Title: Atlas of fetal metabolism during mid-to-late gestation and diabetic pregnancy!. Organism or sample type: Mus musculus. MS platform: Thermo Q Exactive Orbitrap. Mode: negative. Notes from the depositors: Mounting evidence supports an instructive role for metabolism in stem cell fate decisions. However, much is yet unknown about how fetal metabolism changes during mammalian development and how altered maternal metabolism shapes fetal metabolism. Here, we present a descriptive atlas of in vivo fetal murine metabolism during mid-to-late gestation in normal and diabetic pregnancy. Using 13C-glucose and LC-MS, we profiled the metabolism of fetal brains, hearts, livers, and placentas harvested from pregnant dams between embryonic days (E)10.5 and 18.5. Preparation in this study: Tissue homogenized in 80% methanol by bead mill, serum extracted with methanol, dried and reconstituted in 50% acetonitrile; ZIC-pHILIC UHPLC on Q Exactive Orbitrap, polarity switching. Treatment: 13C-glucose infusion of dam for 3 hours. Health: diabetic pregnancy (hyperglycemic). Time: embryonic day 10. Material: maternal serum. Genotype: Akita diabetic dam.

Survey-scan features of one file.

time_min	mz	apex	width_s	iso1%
5.44	141.0904	1.6e4	22	-
5.49	399.0520	2.1e5	25	-
5.49	398.8670	1.8e5	22	-
5.49	182.8961	1.3e5	56	-
5.49	632.1701	1.2e5	113	-
5.49	146.0805	1.2e5	28	-
5.49	199.0594	7.9e4	28	-
5.49	394.0725	7.1e4	25	-
5.49	502.0575	7.0e4	25	-
5.49	236.9920	7.0e4	40	-
5.49	511.0395	5.9e4	31	-
5.49	397.0831	5.3e4	22	-
5.49	184.8928	4.2e4	85	-
5.49	485.0433	3.0e4	22	-
5.49	94.9544	2.7e4	126	-
5.49	249.1482	2.5e4	129	-
5.49	519.0385	2.4e4	12	-
5.49	818.1962	2.4e4	16	-
5.49	433.0182	2.4e4	12	-
5.49	618.1530	2.3e4	22	-
5.49	157.0238	1.8e4	16	-
5.54	199.0077	4.3e5	31	9
5.54	363.1045	1.3e5	28	-
5.54	95.9785	1.2e5	427	-
5.54	302.0136	1.0e5	40	-
5.54	632.1469	7.0e4	31	-
5.54	244.9631	6.4e4	304	-
5.54	116.0832	6.3e4	13	-
5.54	190.9469	5.5e4	25	-
5.54	191.0483	5.4e4	19	-
5.54	197.0802	5.2e4	37	-
5.54	398.0524	5.2e4	19	-
5.54	116.0363	4.8e4	22	-
5.54	581.0306	4.4e4	31	-
5.54	134.0344	4.3e4	31	-
5.54	422.1413	4.0e4	34	-
5.54	89.0411	3.6e4	91	-
5.54	399.1853	3.5e4	22	-
5.54	94.9909	2.9e4	92	-
5.54	659.0617	2.5e4	19	-
5.54	185.1532	2.2e4	63	-
5.54	589.0165	2.2e4	22	-
5.54	428.0516	2.0e4	28	-
5.54	109.0043	1.9e4	19	-
5.54	152.0700	1.7e4	44	-
5.54	269.2111	1.6e4	22	-
5.60	221.0181	5.9e5	43	-
5.60	171.0646	5.1e5	28	10
5.60	383.0448	3.4e5	16	23
5.60	76.9684	1.4e5	313	-
5.60	187.0958	1.2e5	28	-
5.60	265.0083	1.1e5	43	-
5.60	197.0382	1.1e5	28	-
5.60	443.0442	1.0e5	31	-
5.60	99.0069	9.4e4	22	-
5.60	390.0783	8.4e4	37	-
5.60	429.0480	7.4e4	34	-
5.60	116.0574	7.3e4	22	-
5.60	373.0996	6.9e4	15	-
5.60	184.9508	3.1e4	50	-
5.60	129.0335	2.8e4	31	-
5.60	413.0444	2.8e4	15	-
5.60	369.0589	2.7e4	18	-
5.60	267.0498	2.5e4	15	-
5.60	94.9695	2.5e4	25	-
5.60	129.0564	2.3e4	15	-
5.60	257.0377	2.2e4	12	-
5.60	621.2096	2.1e4	22	-
5.60	129.0226	1.9e4	18	-
5.60	116.9054	1.7e4	25	-
5.60	110.0231	1.6e4	56	-
5.60	240.1419	1.6e4	31	-
5.65	380.9868	1.7e5	31	14
5.65	194.0284	1.3e5	31	20
5.65	420.1256	1.3e5	34	27
5.65	96.9758	1.0e5	268	-
5.65	183.0268	9.6e4	37	-
5.65	353.0392	7.2e4	15	-
5.65	388.0794	7.0e4	28	-
5.65	190.9897	6.3e4	19	-
5.65	127.0747	5.1e4	41	-
5.65	189.0750	4.8e4	56	-
5.65	379.9904	4.4e4	31	-
5.65	465.0863	4.3e4	15	-
5.65	379.0993	4.2e4	34	-
5.65	182.9457	3.4e4	187	-
5.65	451.0905	3.4e4	15	-
5.65	381.0795	3.4e4	15	-
5.65	603.0122	3.3e4	34	-
5.65	458.9638	3.1e4	34	-
5.65	286.9901	2.8e4	28	-
5.65	213.0477	2.7e4	19	-
5.65	514.0961	2.5e4	25	-
5.65	155.0446	2.2e4	37	-
5.65	172.9967	2.0e4	31	-
5.65	129.9985	1.9e4	79	-
5.65	153.0904	1.8e4	12	-
5.70	294.9919	4.2e5	25	8
5.70	128.0700	2.5e5	22	7
5.70	173.0550	2.3e5	25	13
5.70	450.9779	1.2e5	31	-
5.70	293.9957	1.1e5	22	-
5.70	351.0693	1.0e5	22	-
5.70	116.0560	8.8e4	18	-
5.70	433.1207	8.4e4	22	-
5.70	261.0109	7.5e4	28	-
5.70	435.0870	4.9e4	18	-
5.70	265.0430	4.8e4	15	-
5.70	375.0203	4.2e4	15	-
5.70	253.0343	3.2e4	22	-
5.70	181.0348	2.6e4	15	-
5.70	432.1049	2.6e4	25	-
5.70	171.0397	2.5e4	44	-
5.70	378.0614	2.5e4	28	-
5.70	390.9795	2.4e4	53	-
5.70	414.1684	2.3e4	15	-
5.70	329.0862	2.2e4	19	-
5.70	402.9685	2.1e4	19	-
5.70	213.0002	1.8e4	12	-
5.70	462.9352	1.6e4	19	-
5.70	138.9858	1.4e4	57	-
5.75	372.9689	2.4e5	22	14
5.75	151.0243	1.8e5	22	-
5.75	254.0140	9.0e4	41	-
5.75	633.1732	5.6e4	104	-
5.75	191.0459	5.3e4	34	-
5.75	371.9725	5.1e4	25	-
5.75	233.0764	4.3e4	22	-
5.75	397.0636	3.7e4	15	-
5.75	364.9832	3.2e4	22	-
5.75	326.9822	3.0e4	25	-
5.75	174.9761	2.9e4	15	-
5.75	364.0822	2.7e4	16	-
5.75	305.0001	2.5e4	15	-
5.75	283.0767	2.3e4	38	-
5.80	480.1378	3.4e5	25	17
5.80	239.5653	2.6e5	28	15
5.80	250.0353	8.0e4	60	-
5.80	215.0546	6.6e4	31	-
5.80	502.1199	4.8e4	19	-
5.80	326.9594	4.7e4	16	-
5.80	184.9863	3.9e4	22	-
5.80	165.0751	3.8e4	25	-
5.80	293.0622	3.7e4	38	-
5.80	94.9889	3.0e4	143	-
5.80	116.0380	3.0e4	22	-
5.80	190.9501	2.6e4	25	-
5.80	143.0445	2.4e4	15	-
5.80	182.9758	2.3e4	63	-
5.80	229.0701	2.0e4	51	-
5.80	233.1016	1.8e4	47	-
5.80	166.0601	1.7e4	57	-
5.80	175.0708	1.6e4	13	-
5.85	168.0762	3.3e5	19	7
5.85	206.0452	9.2e4	60	-
5.85	377.1402	2.6e4	57	-
5.85	298.9548	2.3e4	22	-
5.85	208.0688	2.1e4	13	-
5.85	116.9268	1.5e4	50	-
5.85	215.0457	1.5e4	19	-
5.91	179.0545	4.3e5	25	8
5.91	304.0095	8.4e4	63	-
5.91	374.9966	5.6e4	28	-
5.91	417.1512	3.6e4	22	-
5.91	114.0674	2.9e4	16	-
5.91	342.0412	2.9e4	16	-
5.91	253.0916	2.8e4	16	-
5.91	318.9949	2.4e4	28	-
5.91	377.0833	2.3e4	53	-
5.91	453.1357	1.9e4	13	-
5.91	784.1460	1.9e4	19	-
5.91	272.0173	1.7e4	19	-
5.91	304.9796	1.5e4	13	-
5.96	105.0176	3.6e5	19	8
5.96	217.1066	3.6e5	22	10
5.96	187.1072	3.0e5	19	9
5.96	249.0061	1.6e5	22	-
5.96	331.0896	8.0e4	19	-
5.96	353.0713	5.8e4	19	-
5.96	160.0057	4.0e4	41	-
5.96	166.0209	4.0e4	113	-
5.96	108.0277	3.0e4	19	-
5.96	184.9340	2.9e4	25	-
5.96	320.0881	2.7e4	19	-
5.96	209.0890	2.6e4	19	-
5.96	302.0536	2.5e4	19	-
5.96	424.0736	2.2e4	13	-
5.96	361.0722	2.1e4	13	-
5.96	243.0860	2.0e4	57	-
6.01	177.0389	2.6e5	22	14
6.01	402.0916	8.3e4	16	-
6.01	258.9197	7.1e4	63	-
6.01	336.8968	5.3e4	66	-
6.01	235.9522	4.1e4	47	-
6.01	114.0412	3.8e4	16	-
6.01	178.0162	3.5e4	41	-
6.01	114.0222	2.6e4	13	-
6.01	155.0003	2.2e4	16	-
6.01	411.0877	2.1e4	32	-
6.01	145.0602	2.1e4	29	-
6.01	170.0806	1.9e4	57	-
6.01	251.0026	1.9e4	25	-
6.07	391.1527	3.0e5	22	19
6.07	153.0263	1.1e5	25	-
6.07	334.1005	1.1e5	16	-
6.07	115.0019	7.3e4	38	-
6.07	342.1323	6.9e4	25	-
6.07	212.0218	5.6e4	19	-
6.07	128.0085	5.5e4	25	-
6.07	413.1344	5.4e4	25	-
6.07	285.0803	4.8e4	13	-
6.07	405.1023	4.2e4	16	-
6.07	356.0820	3.0e4	16	-
6.07	300.0244	2.6e4	19	-
6.07	308.0117	2.4e4	19	-
6.07	193.0190	2.2e4	16	-
6.07	545.1872	2.2e4	13	-
6.07	264.1078	2.2e4	16	-
6.07	116.0159	2.0e4	29	-
6.07	94.9818	1.8e4	35	-
6.07	107.0485	1.5e4	79	-
6.07	177.0325	1.4e4	38	-
6.12	202.0470	3.7e5	25	10
6.12	383.1206	2.9e5	19	17
6.12	151.0594	2.9e5	22	20
6.12	354.0301	1.9e5	22	13
6.12	305.0100	1.6e5	25	-
6.12	312.1186	1.3e5	16	-
6.12	242.0397	8.2e4	25	-
6.12	300.0380	8.1e4	48	-
6.12	140.0700	8.0e4	139	-
6.12	263.0985	7.7e4	16	-
6.12	324.0708	6.2e4	22	-
6.12	966.5653	5.7e4	16	-
6.12	218.0210	4.4e4	25	-
6.12	966.4546	4.3e4	29	108
6.12	399.0942	4.2e4	19	-
6.12	966.3437	3.7e4	19	118
6.12	594.2074	3.3e4	13	-
6.12	209.0652	3.2e4	22	-
6.12	313.0013	3.2e4	60	-
6.12	333.0106	3.0e4	16	-
6.12	325.0742	2.6e4	16	-
6.12	163.0384	2.4e4	13	-
6.12	156.0763	2.4e4	19	-
6.12	869.9088	2.2e4	22	-
6.12	305.0613	2.2e4	16	-
6.12	308.0560	2.1e4	54	-
6.12	154.0694	2.1e4	13	-
6.12	369.1759	1.8e4	22	-
6.12	310.1281	1.8e4	35	-
6.12	258.0138	1.8e4	16	-
6.12	369.1082	1.6e4	13	-
6.12	142.9969	1.3e4	13	-
6.17	229.0468	3.7e5	19	6
6.17	277.0850	2.6e5	16	14
6.17	252.1076	1.8e5	19	-
6.17	362.0759	1.5e5	16	-
6.17	215.0910	1.0e5	29	-
6.17	182.9546	8.7e4	165	-
6.17	182.9557	8.7e4	38	-
6.17	159.0758	8.2e4	19	-
6.17	180.5336	6.0e4	13	-
6.17	114.0180	4.7e4	29	-
6.17	220.0812	4.7e4	25	-
6.17	246.0970	3.2e4	13	-
6.17	251.0662	2.6e4	19	-
6.17	244.1177	2.1e4	41	-
6.17	169.0856	1.6e4	32	-
6.17	141.0652	1.5e4	16	-
6.17	233.0654	1.5e4	16	-
6.22	341.1700	1.4e5	19	22
6.22	230.1019	1.4e5	16	-
6.22	132.0285	1.0e5	38	-
6.22	120.0649	5.1e4	19	-
6.22	363.1519	4.8e4	16	-
6.22	217.0814	4.4e4	19	-
6.22	339.1905	4.0e4	16	-
6.22	346.1601	2.9e4	19	-
6.22	295.0827	2.8e4	16	-
6.22	361.1728	2.3e4	12	-
6.22	230.9954	1.8e4	19	-
6.22	238.0057	1.6e4	13	-
6.22	112.0387	1.6e4	38	-
6.22	135.0328	1.5e4	19	-
6.22	305.0973	1.5e4	19	-
6.22	231.0859	1.3e4	22	-
6.22	72.9681	1.2e4	29	-
6.28	101.0228	5.5e5	22	4
6.28	136.0315	5.4e5	22	-
6.28	139.0416	2.0e5	22	-
6.28	138.0382	1.9e5	19	-
6.28	220.1176	1.4e5	19	-
6.28	193.0702	1.3e5	19	-
6.28	137.0349	1.2e5	19	-
6.28	182.9342	9.5e4	22	-
6.28	158.1169	8.9e4	19	-
6.28	205.0701	8.5e4	22	-
6.28	334.9898	7.5e4	32	-
6.28	239.0023	6.4e4	41	-
6.28	99.0435	6.2e4	25	-
6.28	290.0868	5.5e4	22	-
6.28	316.9793	4.4e4	32	-
6.28	338.0020	4.4e4	13	-
6.28	283.0671	3.9e4	22	-
6.28	327.0553	3.0e4	22	-
6.28	94.9914	2.8e4	38	-
6.28	182.9484	2.4e4	63	-
6.28	349.0803	2.3e4	12	-
6.28	83.0122	2.2e4	57	-
6.28	160.0961	2.2e4	19	-
6.28	174.0758	2.1e4	38	-
6.28	330.1288	2.0e4	16	-
6.28	343.0618	2.0e4	35	-
6.28	203.1023	1.5e4	16	-
6.33	172.9563	3.8e5	51	-
6.33	164.0370	2.3e5	16	-
6.33	189.0865	1.3e5	16	-
6.33	347.0567	1.2e5	16	-
6.33	141.0152	9.4e4	19	-
6.33	308.9937	6.8e4	25	-
6.33	185.0051	6.0e4	19	-
6.33	327.1580	5.6e4	19	-
6.33	154.9456	5.3e4	51	-
6.33	201.1230	4.4e4	16	-
6.33	342.1174	4.0e4	19	-
6.33	173.9560	3.9e4	47	-
6.33	94.9687	3.1e4	51	-
6.33	224.9977	3.0e4	16	-
6.33	290.0672	2.8e4	13	-
6.33	135.0336	2.6e4	22	-
6.33	171.0759	2.4e4	57	-
6.33	182.9979	2.3e4	19	-
6.33	243.1223	2.2e4	13	-
6.33	137.9849	2.2e4	42	-
6.33	204.0286	2.1e4	25	-
6.33	304.1001	2.0e4	13	-
6.33	257.9233	1.9e4	54	-
6.33	132.0649	1.8e4	38	-
6.33	160.9476	1.7e4	45	-
6.33	94.9821	1.7e4	25	-
6.33	159.0393	1.5e4	13	-
6.33	144.0285	1.2e4	19	-
6.38	195.0735	1.2e5	19	-
6.38	245.1129	9.6e4	16	-
6.38	175.0595	4.4e4	25	-
6.38	311.0024	3.6e4	60	-
6.38	384.1792	3.2e4	13	-
6.38	174.9531	2.6e4	48	-
6.38	246.0043	2.6e4	13	-
6.38	235.0663	2.4e4	13	-
6.38	257.0741	2.3e4	13	-
6.38	140.9764	2.3e4	51	-
6.38	184.9680	2.0e4	48	-
6.38	174.9453	1.7e4	45	-
6.38	160.0232	1.7e4	16	-
6.38	174.0109	1.3e4	13	-
6.44	146.0442	4.9e5	16	-
6.44	287.0508	2.1e5	19	15
6.44	122.9658	8.5e4	57	-
6.44	193.0339	7.5e4	25	-
6.44	276.9303	6.5e4	57	-
6.44	184.9664	5.7e4	51	-
6.44	188.9377	4.7e4	19	-
6.44	298.9120	4.4e4	57	-
6.44	134.9714	2.8e4	22	-
6.44	194.9386	2.8e4	51	-
6.44	359.0966	2.5e4	16	-
6.44	166.9557	2.5e4	51	-
6.44	138.9398	2.2e4	51	-
6.44	262.1218	2.1e4	13	-
6.44	192.0863	2.1e4	13	-
6.44	276.0533	1.8e4	25	-
6.44	328.9236	1.8e4	19	-
6.44	142.0856	1.4e4	13	-
6.49	163.0231	2.8e5	38	8
6.49	189.0015	2.2e5	16	-
6.49	167.0417	8.7e4	29	-
6.49	228.0862	8.4e4	29	-
6.49	173.0806	6.8e4	19	-
6.49	167.0109	6.1e4	20	-
6.49	103.0020	6.1e4	44	-
6.49	251.0022	4.8e4	13	-
6.49	361.0621	4.7e4	16	-
6.49	340.9844	4.7e4	19	-
6.49	207.0496	2.9e4	32	-
6.49	248.0584	2.7e4	16	-
6.49	204.9116	2.3e4	19	-
6.49	122.0230	1.2e4	16	-
6.55	102.0544	4.6e5	23	-
6.55	303.0568	3.3e5	20	14
6.55	191.0545	2.8e5	20	8
6.55	197.0205	2.6e5	20	-
6.55	359.0464	1.7e5	20	17
6.55	357.0296	1.4e5	13	-
6.55	333.0672	1.3e5	13	-
6.55	378.1071	9.5e4	16	-
6.55	377.0568	7.2e4	20	-
6.55	331.0517	7.0e4	16	-
6.55	347.0827	5.5e4	16	-
